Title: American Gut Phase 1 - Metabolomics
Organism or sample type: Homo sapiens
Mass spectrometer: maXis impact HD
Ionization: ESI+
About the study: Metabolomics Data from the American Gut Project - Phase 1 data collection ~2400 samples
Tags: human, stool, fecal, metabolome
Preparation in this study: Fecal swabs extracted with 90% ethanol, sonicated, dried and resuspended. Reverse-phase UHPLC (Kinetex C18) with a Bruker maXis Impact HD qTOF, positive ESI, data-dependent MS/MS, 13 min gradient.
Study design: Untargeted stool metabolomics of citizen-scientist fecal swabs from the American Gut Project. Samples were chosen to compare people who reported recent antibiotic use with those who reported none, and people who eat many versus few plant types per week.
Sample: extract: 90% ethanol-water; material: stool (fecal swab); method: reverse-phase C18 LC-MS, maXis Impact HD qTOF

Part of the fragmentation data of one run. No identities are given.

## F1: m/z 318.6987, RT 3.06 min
# m/z,I(rel)
80.0543,1622
87.0449,396
89.0598,10000
90.0635,455
102.0691,2010
111.0733,639
124.0809,1289
133.0867,6841
134.0896,679
146.0951,896
155.1002,2290
168.1113,325
177.1124,2690
199.1277,862
221.1373,984

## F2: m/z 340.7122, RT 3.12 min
# m/z,I(rel)
80.0548,2043
87.0437,456
89.0598,10000
90.0643,540
102.0678,1802
111.0732,558
124.0809,1769
131.0671,312
133.0867,9028
134.0900,638
146.0942,1005
155.0990,3530
168.1094,502
175.0999,312
177.1114,4180
199.1216,670
221.1353,1047
265.1642,440
339.1208,321

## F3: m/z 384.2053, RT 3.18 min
# m/z,I(rel)
89.0599,753
133.0875,316
144.0762,147
166.0907,240
177.1120,181
188.1039,445
190.0428,54
210.1179,210
221.1381,72
232.1305,135
233.0717,59
252.0872,69
254.1464,166
265.1656,66
361.7025,52
373.2151,166
373.7155,157
374.2229,114
381.6983,254
382.2018,235
382.6976,74
384.2048,10000

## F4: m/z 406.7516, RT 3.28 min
# m/z,I(rel)
80.0556,1581
87.0450,1329
89.0601,10000
90.0642,451
102.0680,2280
111.0735,349
124.0808,2474
131.0723,540
133.0868,9849
134.0901,344
146.0938,793
155.0995,3423
168.1094,393
175.0975,579
177.1133,5698
178.1176,563
199.1254,1212
221.1396,1683
265.1663,535

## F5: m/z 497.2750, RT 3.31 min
# m/z,I(rel)
107.0859,1576
119.0869,928
157.0998,963
161.0970,1366
165.1065,1068
179.1055,1296
213.1613,1156
237.1122,1156
237.1619,1104
243.1395,1891
253.1627,1051
269.1478,911
295.1663,1226
313.1842,1611
313.2129,1559
331.2072,1104
337.2157,999
355.2277,1681
373.2406,10000
374.2423,2976
376.2214,911
383.2214,1278
397.2383,1104
401.2353,1418
425.2375,1156
443.2664,1138
461.2465,1033
495.2996,1401

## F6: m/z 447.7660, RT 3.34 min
# m/z,I(rel)
89.0605,10000
102.0690,1030
103.0755,1374
133.0869,8991
134.0872,2264
144.0778,4133
145.0174,1081
166.0921,7441
175.0969,954
177.1123,5419
188.1043,4618
189.0456,1361
199.1270,967
210.1195,2023
221.1398,2392
232.1300,3104
251.0826,1044
254.1428,4695
276.1587,1539
277.0913,1044
298.1691,1196
320.1875,865
349.1818,1463
425.2220,1208
428.2654,852
436.7764,1947
439.2527,8926
439.7508,2061

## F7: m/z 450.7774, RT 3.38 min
# m/z,I(rel)
80.0547,1616
87.0448,870
89.0605,9165
90.0646,305
102.0683,1112
103.0391,309
124.0822,1105
131.0715,334
133.0860,10000
134.0905,608
146.0941,963
155.1006,2139
168.1064,632
177.1135,4663
199.1253,1417
221.1386,1794
243.1517,334
265.1646,366

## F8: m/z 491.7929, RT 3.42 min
# m/z,I(rel)
89.0596,6250
133.0854,10000
144.0780,3245
166.0894,3701
175.0966,1105
177.1128,3469
188.1039,2188
199.1281,719
210.1164,2905
221.1368,927
232.1292,2744
233.0741,634
243.1481,1013
251.0781,611
254.1410,1724
265.1655,966
276.1578,1043
298.1727,726
298.6754,603
331.1749,711
439.7586,533
472.2817,564
480.8044,1329
483.2810,6548
483.7812,2480
484.7942,796

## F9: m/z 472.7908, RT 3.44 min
# m/z,I(rel)
80.0564,1692
87.0448,1758
89.0609,10000
90.0637,590
91.0759,611
102.0676,1103
107.0740,786
117.0895,557
120.0797,448
124.0809,1451
131.0692,1048
133.0852,7808
142.0892,480
146.0950,797
155.1003,3406
175.0951,677
177.1151,6104
178.1192,699
189.1075,666
199.1250,4519
221.1406,1473
230.1487,458
239.1462,840
253.0986,590
265.1664,906
309.1985,448
335.1852,502
471.1979,829

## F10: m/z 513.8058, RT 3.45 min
# m/z,I(rel)
89.0601,9024
133.0857,10000
134.0901,1047
144.0779,1879
166.0901,4947
177.1123,4908
188.1030,2799
189.0451,690
207.0594,631
210.1171,3920
221.1381,2926
232.1299,3417
233.0709,943
254.1434,3370
265.1660,1678
276.1566,2919
277.0983,1233
283.1706,609
298.1645,639
309.1880,698
483.2831,884
494.3067,876
494.8233,780
502.8143,2740
503.3132,683
505.2942,8680
505.7962,5814
506.2922,661

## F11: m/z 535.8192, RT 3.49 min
# m/z,I(rel)
87.0436,914
89.0598,10000
117.0929,642
133.0852,9224
134.0888,914
144.0757,1148
166.0907,2803
175.0968,642
177.1116,5835
178.1156,710
188.1010,2296
199.1235,963
210.1155,2500
221.1385,1089
232.1279,3201
233.0694,875
254.1450,2228
276.1565,2238
298.1652,701
321.1828,710
479.2582,652
516.3052,827
516.8173,914
524.8361,1265
527.3079,6841
527.8065,2686
528.3077,1206
533.3350,973

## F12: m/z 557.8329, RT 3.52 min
# m/z,I(rel)
87.0431,880
89.0598,7139
133.0852,8530
134.0904,690
144.0787,3589
166.0914,3088
177.1120,7769
178.1171,844
188.1038,2795
210.1169,1864
221.1364,1445
232.1306,2340
233.0709,697
254.1454,2450
265.1652,660
276.1545,2194
277.1000,675
298.1685,1130
546.8400,1409
547.3465,1716
547.8353,638
549.3221,7515
549.8225,3669
550.3266,1152
551.3222,726
555.3556,895
555.8588,822
557.8317,10000

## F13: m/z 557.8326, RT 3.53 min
# m/z,I(rel)
87.0448,955
89.0600,7466
90.0620,598
133.0857,10000
144.0778,2158
155.0999,642
166.0898,1294
177.1140,4524
188.1044,1088
210.1197,1570
221.1381,1686
232.1299,2676
243.1525,696
254.1397,963
265.1699,731
276.1552,1240
298.1685,731
305.1635,669
481.2577,571
527.3077,642
538.3259,616
546.8428,2158
547.3438,1008
549.3196,7358
549.8259,2686
550.3262,847
555.8489,607
557.8295,9341

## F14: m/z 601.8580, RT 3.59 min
# m/z,I(rel)
89.0577,4028
117.0924,710
133.0857,7666
134.0891,958
144.0780,2284
146.0942,556
157.0918,547
166.0939,1283
177.1127,2925
188.1057,1027
199.1269,770
210.1184,1104
221.1427,599
232.1293,1112
243.1540,556
265.1634,607
276.1542,761
298.1674,864
320.6815,718
391.1779,590
590.8658,1360
591.3708,1411
593.3470,3284
593.8472,3208
594.3439,1069
599.3896,916
599.8859,667
601.8588,10000

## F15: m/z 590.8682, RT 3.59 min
# m/z,I(rel)
80.0563,660
87.0449,1093
89.0605,8799
102.0699,842
124.0805,652
133.0860,10000
134.0883,554
144.0776,1411
166.0922,2102
175.0976,569
177.1123,4910
178.1128,448
188.1044,3118
199.1235,1282
208.1397,493
210.1182,2133
221.1383,3506
232.1306,1897
243.1530,887
254.1474,1647
265.1664,1320
276.1559,1002
283.1780,683
309.1885,463
353.2208,948
582.8621,470
589.3135,2815
590.8632,1517

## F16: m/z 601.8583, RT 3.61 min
# m/z,I(rel)
80.0564,693
87.0437,2024
89.0608,8818
102.0680,2825
124.0815,1331
131.0687,2133
133.0862,10000
134.0924,801
144.0782,2046
155.0959,1493
166.0898,1342
168.1071,1169
177.1130,5972
188.1026,1937
199.1254,1115
221.1382,2489
222.1445,757
243.1496,898
254.1451,1342
261.1346,627
265.1662,1483
277.0991,887
371.2263,801
571.8351,909
590.8673,768
593.3416,2966
593.8438,1926
601.8616,4329

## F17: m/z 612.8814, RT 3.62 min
# m/z,I(rel)
87.0462,865
89.0605,9932
133.0860,10000
134.0877,605
144.0778,806
166.0914,1823
175.0914,957
177.1115,4602
178.1167,1133
188.1083,487
199.1274,764
210.1161,747
219.1269,537
221.1386,1411
232.1299,546
239.1444,756
243.1512,1091
254.1458,865
265.1579,579
276.1595,1318
309.1929,521
344.1763,890
353.2197,672
468.2567,848
593.3387,932
604.8654,495
609.3487,546
611.3275,4382

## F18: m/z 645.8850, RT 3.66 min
# m/z,I(rel)
89.0605,5996
131.0741,983
133.0859,8247
134.0910,1295
144.0778,1919
155.0973,3213
177.0880,1151
177.1118,6523
188.0986,1103
199.1258,1895
221.1412,1103
232.1358,1343
254.1407,1775
276.1601,2302
281.0864,1031
309.1918,1367
336.1180,1967
344.7812,1247
384.2506,959
591.3940,1175
634.8967,1823
635.8807,935
637.3704,4436
637.8569,1271
638.3689,2590
643.4067,4053
643.8987,2637
645.8853,10000

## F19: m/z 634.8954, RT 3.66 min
# m/z,I(rel)
87.0463,1705
89.0606,10000
90.0640,927
105.0952,863
117.0952,1011
131.0504,969
131.0680,1053
133.0857,7749
166.0891,2021
177.1139,5410
178.1118,947
188.1028,821
199.1287,1263
210.1180,1621
221.1347,2021
232.1337,1726
243.1547,1031
254.1454,821
265.1643,1831
276.1600,1263
294.7962,863
296.2007,1179
298.1738,1179
309.1945,1242
437.2418,1263
439.2401,842
562.3175,842
633.3314,4778

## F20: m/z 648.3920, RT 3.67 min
# m/z,I(rel)
80.0538,619
87.0430,1222
89.0605,5583
102.0682,725
124.0825,1263
131.0728,840
133.0865,10000
134.0883,782
144.0764,864
146.0959,530
155.0997,1809
175.0953,603
177.1127,5388
199.1248,2429
219.1237,660
221.1393,4016
243.1519,1932
265.1668,978
287.1773,554
298.1701,693
309.1889,1328
353.2180,603
637.3698,1573
638.3745,733
645.8892,2990
646.3005,709
646.3886,3007
646.8870,725

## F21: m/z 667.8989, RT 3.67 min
# m/z,I(rel)
87.0435,773
89.0594,8037
133.0837,3132
144.0769,1887
146.0957,1283
155.0812,698
177.1126,2207
198.0413,679
232.1254,830
254.1477,981
322.1070,717
336.1221,811
428.2790,698
628.3217,830
637.3669,773
656.9001,1680
657.4057,2434
657.4548,906
658.4272,981
659.3333,1680
659.3827,2378
659.8773,2075
660.3153,792
660.3737,1189
665.2927,849
665.4160,3643
665.9186,3416
667.8970,10000

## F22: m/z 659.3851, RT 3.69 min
# m/z,I(rel)
89.0591,10000
103.0397,2074
117.0910,2307
133.0847,6255
144.0777,3379
164.1052,1338
177.1137,6455
178.1163,1338
188.1005,1338
192.0968,1538
199.1271,1772
206.1544,1338
210.1189,2174
221.1363,3645
243.1504,2944
254.1392,1740
295.6952,1639
298.1693,1605
309.1895,1271
324.1308,1505
332.0356,1572
342.6906,1840
353.2224,1472
394.2342,1271
656.2255,1472
656.3562,3245
656.9109,3245
657.3674,1940

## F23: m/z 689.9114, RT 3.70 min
# m/z,I(rel)
89.0623,4370
117.0922,1052
131.0712,1355
133.0877,8105
134.0861,841
166.0867,1145
177.1135,4438
179.0727,1191
188.1021,958
199.0979,1168
221.1407,2103
232.1277,1075
254.1531,934
276.1469,841
295.6940,888
510.1202,888
533.7986,841
567.2930,1401
599.3856,1215
615.8917,958
678.9152,1682
679.4286,2126
681.4107,2242
681.8915,1121
682.3923,2290
687.4351,4229
687.9328,2477
689.9067,10000

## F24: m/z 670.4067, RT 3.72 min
# m/z,I(rel)
87.0464,1458
89.0603,7812
102.0675,1482
117.0901,1206
133.0869,10000
155.1013,1306
159.1077,1080
161.1225,980
175.0928,1356
177.1108,8994
199.1255,3442
221.1333,2563
232.1362,1030
260.0970,1030
265.1648,3567
274.1755,1332
287.1416,1608
287.1755,1156
309.1891,1733
327.2130,1080
353.2182,1306
502.7471,980
630.3149,1231
659.9017,1231
667.3715,2839
667.8926,3066
668.4016,1508
668.8959,1382

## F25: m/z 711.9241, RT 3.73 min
# m/z,I(rel)
89.0602,4077
91.0748,1230
102.0682,2769
133.0871,9463
134.0891,2423
174.0812,1192
177.1108,6270
195.0983,1538
213.1213,1423
232.1287,1270
239.1267,1270
293.2010,1461
320.1934,1538
335.0690,1230
337.0930,1230
383.1444,1270
464.1739,1962
613.3431,1461
666.0457,1270
701.4560,1808
703.4144,3809
703.9221,3884
708.8811,2039
709.0547,1808
709.3481,1423
709.4388,3616
709.9357,2384
711.9254,10000

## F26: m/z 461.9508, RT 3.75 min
# m/z,I(rel)
80.0544,5103
89.0605,10000
90.0623,1130
102.0685,2979
124.0807,3425
133.0866,7603
146.0909,2705
155.0980,4348
175.0967,2739
177.1160,5718
183.1212,1061
188.1039,1165
199.1246,3870
202.1230,1370
212.1283,1061
219.1202,1335
221.1350,2739
234.1406,1027
246.1190,1027
265.1560,1061
309.1902,1404
322.1053,1884
325.1641,1061
330.1335,1233
339.0108,1096
371.2237,1165
377.1298,1233
444.3266,1096

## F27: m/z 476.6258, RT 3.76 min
# m/z,I(rel)
80.0562,1120
87.0454,501
89.0597,10000
90.0617,685
102.0686,2174
103.0827,474
111.0736,751
124.0822,2700
126.0531,844
133.0878,6665
146.0949,1726
155.1012,1726
165.0873,487
168.1068,646
177.1125,4941
178.1169,1528
188.1059,738
199.1246,962
207.1258,659
221.1376,1779
243.1572,606
265.1661,909
321.0929,501
336.1234,1199
337.1221,896
377.1755,487
474.1775,778
474.2476,672

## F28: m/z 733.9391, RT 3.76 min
# m/z,I(rel)
89.0581,5249
103.0377,1782
133.0891,5645
144.0815,1832
144.0969,1534
155.0677,2822
177.1132,2327
215.1419,2722
265.1649,2822
275.2114,1534
289.1758,1732
290.1493,1584
292.2375,1534
295.0717,1732
361.7313,1584
438.1216,1881
527.2586,1732
560.8322,2278
655.3273,1931
722.9371,3267
723.4517,2178
730.3957,1732
731.3301,2278
731.4709,3267
731.6566,1881
731.8354,2871
731.9652,2524
733.9373,10000

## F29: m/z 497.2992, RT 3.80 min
# m/z,I(rel)
89.0609,2708
102.0670,3220
111.0742,1852
124.0831,2478
133.0875,5928
146.0945,2251
155.0992,1196
157.0744,969
159.1211,1111
169.1217,969
177.1136,2108
179.0975,1367
209.1655,1025
210.1204,1025
215.1293,10000
216.1325,1567
221.1366,3191
251.8119,969
265.1652,1538
348.2153,997
349.1872,1054
353.2292,1396
354.1537,1282
391.2282,1254
438.1644,1025
461.1986,1225
479.2787,4160
495.2924,1083

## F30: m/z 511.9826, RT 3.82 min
# m/z,I(rel)
87.0423,2216
89.0595,7334
102.0681,1737
124.0815,2576
133.0868,7847
144.0790,4790
146.0942,1766
153.0841,1437
157.0811,1227
160.0795,1168
166.0951,1317
177.1147,3833
195.0784,1168
197.1201,1556
199.1305,2006
215.1288,10000
221.1400,3503
243.1518,1857
259.1549,1707
265.1739,1138
272.1668,1288
276.1579,1437
303.1846,1857
377.1176,1227
385.0762,1078
479.2830,3174
497.2892,1857
509.2324,1377

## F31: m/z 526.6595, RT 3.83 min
# m/z,I(rel)
80.0571,2810
89.0607,6206
107.0684,923
124.0781,1985
133.0860,10000
134.0879,1827
144.0787,1592
146.0945,1296
155.0836,825
155.0986,727
159.0464,766
166.0943,707
177.1118,5264
190.1179,746
199.1238,1238
215.1269,2417
216.1377,766
221.1378,1631
232.1347,1473
235.7931,806
265.1616,1277
280.1507,864
300.1885,904
301.1660,825
370.1908,766
413.0811,786
437.2391,825
524.2592,1238

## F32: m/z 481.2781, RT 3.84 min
# m/z,I(rel)
137.0957,750
139.0773,986
147.1179,1069
183.1202,667
185.1344,847
187.1116,736
207.1132,639
209.1224,820
223.1480,1000
226.1037,625
229.1222,750
243.1380,1042
247.1299,653
251.1381,986
283.2045,653
301.1726,806
307.1751,764
349.1737,820
391.2240,681
392.2321,1250
403.2527,944
427.2535,1042
435.2768,1097
445.2610,1570
463.2729,10000
464.2730,2888
465.2758,1125
481.2804,7500

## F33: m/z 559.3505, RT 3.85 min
# m/z,I(rel)
89.0595,1093
132.0827,362
133.0847,805
134.0905,509
159.1149,419
177.1083,1027
190.1279,337
195.1274,320
210.1237,419
215.1275,10000
216.1319,756
232.0809,386
259.1565,1348
260.1566,411
268.1428,362
277.1251,329
303.1814,1676
347.2125,748
371.2185,378
479.2856,551
523.3100,1874
524.3126,822
525.3149,427
541.3268,1841
542.3375,805
557.3063,1389
557.6436,1422
559.3480,1405

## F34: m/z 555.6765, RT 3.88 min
# m/z,I(rel)
87.0451,3608
89.0598,10000
102.0696,2096
124.0792,1443
132.0536,1375
133.0852,7695
144.0778,2371
146.0952,1787
155.0949,2474
157.0938,1924
168.1078,1683
171.0642,1924
177.1170,8008
188.1080,3367
199.1246,4399
215.1284,7734
221.1415,6289
239.1453,1649
259.1541,1512
262.0933,1375
287.1767,1719
289.1574,1478
312.1184,1683
353.2082,1547
386.2279,1443
484.2371,1409
523.3215,1375
541.3141,2234

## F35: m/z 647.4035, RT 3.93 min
# m/z,I(rel)
89.0605,404
115.0726,679
133.0862,670
166.0874,335
171.1044,395
177.1136,833
197.1194,894
202.1314,327
215.1280,10000
216.1282,1417
241.1447,842
259.1522,1727
265.1757,344
274.9366,361
278.0898,327
285.1698,318
292.1273,327
303.1787,816
323.1299,327
347.2052,894
391.2293,645
467.7687,833
566.9914,387
611.3669,1417
613.3687,464
629.3718,1547
630.3851,576
647.4016,2688

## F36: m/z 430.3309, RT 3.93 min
# m/z,I(rel)
89.0601,915
114.9536,784
120.0648,980
120.0843,850
121.1036,850
133.0887,2712
145.0915,784
166.0928,980
199.1566,1405
215.1878,817
244.0917,980
255.2183,817
262.1068,915
282.0817,850
294.0789,850
311.1071,1046
327.1067,817
345.0350,817
355.1845,850
366.8187,883
371.1818,817
379.1319,1046
410.1563,980
413.2329,883
415.2557,1013
416.2618,980
428.2507,1503
430.3295,10000

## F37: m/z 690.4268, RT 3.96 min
# m/z,I(rel)
89.0583,1154
90.0642,520
105.0737,600
125.0972,656
133.0847,1832
177.1115,1210
197.1174,1765
215.1287,9131
216.1289,1923
241.1407,860
259.1539,1583
260.1541,419
285.1731,407
294.9801,385
303.1805,2805
329.1984,554
346.7049,419
347.2116,668
348.2101,509
359.0912,464
394.3052,486
518.1757,373
603.6546,407
617.1874,385
655.3980,1403
673.3985,1403
687.3992,486
690.4236,10000

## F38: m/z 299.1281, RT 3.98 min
# m/z,I(rel)
84.0850,676
89.0592,676
105.0688,1705
107.0502,10000
108.0571,735
121.0631,883
133.0640,8882
134.0671,1617
145.0628,1617
147.1219,1118
149.0609,1382
151.1230,765
159.0814,1118
161.0950,970
185.9945,735
192.9241,676
208.0716,765
233.0506,706
241.0031,883
245.0178,883
253.1206,3411
263.1031,1705
272.0563,676
281.1158,7676
281.2458,853
282.1215,1147
297.1667,912
299.1239,5205

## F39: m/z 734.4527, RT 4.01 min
# m/z,I(rel)
133.0861,1367
135.0903,826
154.9878,854
171.1043,826
214.9969,883
215.1297,10000
216.1311,1140
239.1702,854
259.1571,1852
301.1280,912
303.1814,3589
336.1241,940
346.0592,940
347.2058,2251
385.1804,940
388.1067,1025
391.2561,1168
403.2999,997
434.0526,997
560.6175,940
582.0612,912
592.2897,883
679.4282,912
717.4219,883
718.4269,1396
731.3484,940
732.3336,912
734.4504,5498

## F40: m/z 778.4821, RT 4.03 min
# m/z,I(rel)
89.0652,919
101.0632,668
117.0876,793
133.0867,1002
159.0801,751
173.0807,1002
195.1386,751
197.1224,1399
215.1283,10000
216.1351,835
221.1404,877
241.1473,1440
259.1581,3152
260.1548,835
285.1673,919
303.1826,2673
323.1362,626
348.2103,1148
420.2366,668
435.2600,981
451.0381,877
463.2149,626
743.2598,814
761.4696,1211
762.4620,1378
776.3044,751
776.4269,960
778.4761,9038

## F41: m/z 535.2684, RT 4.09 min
# m/z,I(rel)
129.0329,682
146.0930,930
185.1091,889
187.1507,703
192.0798,703
220.1010,1405
233.1115,703
243.0388,806
247.1239,2004
267.2138,826
288.1456,785
293.1263,1880
337.1359,950
348.7242,744
355.1760,723
359.1620,661
369.0764,703
389.1421,703
409.1786,3181
410.1888,5845
411.1814,1570
420.2628,744
421.3528,806
461.3159,785
533.2115,1343
533.2930,3181
533.3535,930
535.2692,10000

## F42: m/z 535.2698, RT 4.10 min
# m/z,I(rel)
89.0585,488
130.8518,397
139.1147,374
151.1058,692
163.1477,465
177.1074,522
186.1309,510
199.0932,385
220.0992,431
234.1145,374
293.1311,555
297.1542,635
335.1413,510
345.3033,453
350.1642,793
359.2211,374
360.6952,374
380.1270,601
409.1731,623
410.1864,6079
411.1898,1951
417.6746,533
432.9272,465
440.7836,431
523.5554,408
533.2547,657
533.3433,805
535.2695,10000

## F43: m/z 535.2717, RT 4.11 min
# m/z,I(rel)
107.0845,645
123.1166,645
133.0843,630
163.1129,975
166.0874,945
177.1107,1049
215.1904,585
219.1406,1035
245.1079,555
249.1325,1274
293.1284,1619
297.1572,959
335.1419,840
336.1348,570
345.1553,660
349.1445,555
350.1661,1305
351.1717,779
409.1808,1470
410.1865,6597
411.1900,1439
423.1577,555
439.3564,765
474.2599,585
532.1895,959
533.2178,704
533.2499,1185
535.2692,10000

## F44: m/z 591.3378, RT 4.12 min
# m/z,I(rel)
89.0614,3281
133.0886,1217
144.0749,926
168.1074,767
190.9611,900
199.1296,1720
203.0605,767
210.1126,1058
223.1349,900
271.0989,1190
307.0803,767
310.2036,900
320.0988,900
329.0505,873
379.1864,820
408.2026,767
433.3069,767
437.1313,873
463.2469,767
476.4106,873
492.1835,820
529.2823,873
543.1793,1111
545.2266,767
565.1772,847
588.4005,793
589.3330,1534
591.3437,10000

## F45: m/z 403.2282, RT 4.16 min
# m/z,I(rel)
89.0577,1163
123.1191,651
133.9721,651
162.1154,1000
165.1245,651
170.1131,605
190.0635,581
200.1070,605
213.0583,605
214.9740,674
220.0280,605
221.1378,884
222.0079,744
250.1619,651
269.0408,698
283.1559,884
286.1052,581
288.1108,605
307.1499,651
313.0449,744
331.2155,837
344.1053,651
351.2276,1302
352.1124,605
369.2437,651
370.2573,605
401.2881,884
403.2304,10000

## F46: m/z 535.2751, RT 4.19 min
# m/z,I(rel)
87.0432,388
124.0811,449
173.1293,388
175.0970,461
191.1826,388
200.0832,425
220.0972,558
233.1057,837
234.1978,473
247.1223,1177
252.1249,449
254.1407,388
257.1060,510
293.1054,461
293.1281,716
336.1393,473
350.1650,510
351.1381,607
382.0789,449
409.1862,679
410.1849,7417
411.1876,1395
515.7942,546
516.2767,570
522.2587,437
531.6054,413
533.2589,1383
535.2718,10000

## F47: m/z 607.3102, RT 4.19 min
# m/z,I(rel)
80.0559,961
89.0606,1982
109.0614,841
133.0853,1292
148.0830,1561
155.0715,1321
198.9818,841
199.0943,1081
213.0995,841
231.9415,931
239.1604,931
261.1393,931
273.1625,3123
274.1600,1201
301.1541,10000
302.1558,3003
307.1273,991
391.4616,901
422.6940,841
464.1982,901
474.1923,841
495.7401,991
504.2536,871
508.6054,1321
545.1593,1021
556.7379,1021
605.3137,1711
607.3125,2642

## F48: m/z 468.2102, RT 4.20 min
# m/z,I(rel)
89.0537,936
110.0566,1070
138.0517,970
157.0962,936
158.1091,936
199.1339,970
237.0766,970
244.1820,1271
251.1402,1003
283.1156,1305
301.1570,1037
318.1577,1237
331.1417,1070
338.1613,1740
343.1296,1740
355.2160,1538
383.0909,1104
403.2349,936
406.1889,1171
407.2004,1003
408.1930,1973
409.1925,2776
424.1054,970
429.2785,1171
430.7342,970
447.2861,1003
451.3496,936
468.2132,10000

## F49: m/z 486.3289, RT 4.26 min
# m/z,I(rel)
89.0616,591
119.0847,502
141.0864,414
143.1059,10000
144.0770,576
144.1081,1669
145.0963,532
159.1211,857
185.1339,458
192.0242,399
199.1449,576
280.1030,443
337.2138,414
365.2314,399
389.1104,414
394.2167,428
410.3140,414
437.0701,414
459.1140,428
468.1434,458
468.2271,517
469.3015,2290
470.3076,975
479.1784,487
484.2645,901
484.3075,458
484.7817,487
486.3314,1979

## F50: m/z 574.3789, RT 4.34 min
# m/z,I(rel)
133.0873,892
134.0884,439
143.1061,10000
144.1093,1256
177.1126,953
199.1279,742
213.1282,439
263.0920,454
275.1926,514
279.8211,499
281.0462,484
306.0742,681
336.1233,545
337.1029,408
381.2573,408
439.2174,590
439.3195,439
480.3337,408
499.2487,454
514.1995,408
557.2615,832
557.3480,2118
558.3596,832
559.3630,666
572.2767,575
572.3291,484
572.4009,469
574.3760,5112

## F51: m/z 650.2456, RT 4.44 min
# m/z,I(rel)
89.0593,592
134.0910,461
137.0674,461
145.1038,395
146.0914,513
175.0650,434
253.2236,474
271.1714,434
288.0785,421
292.0916,842
308.0818,671
313.1564,487
320.0924,1407
321.1007,2079
336.1237,10000
337.1262,2421
338.1357,553
372.1290,447
377.2383,421
495.0012,434
541.6965,540
545.8220,579
557.2788,421
586.3331,408
612.1347,592
647.2664,934
648.6933,461
650.2412,1355
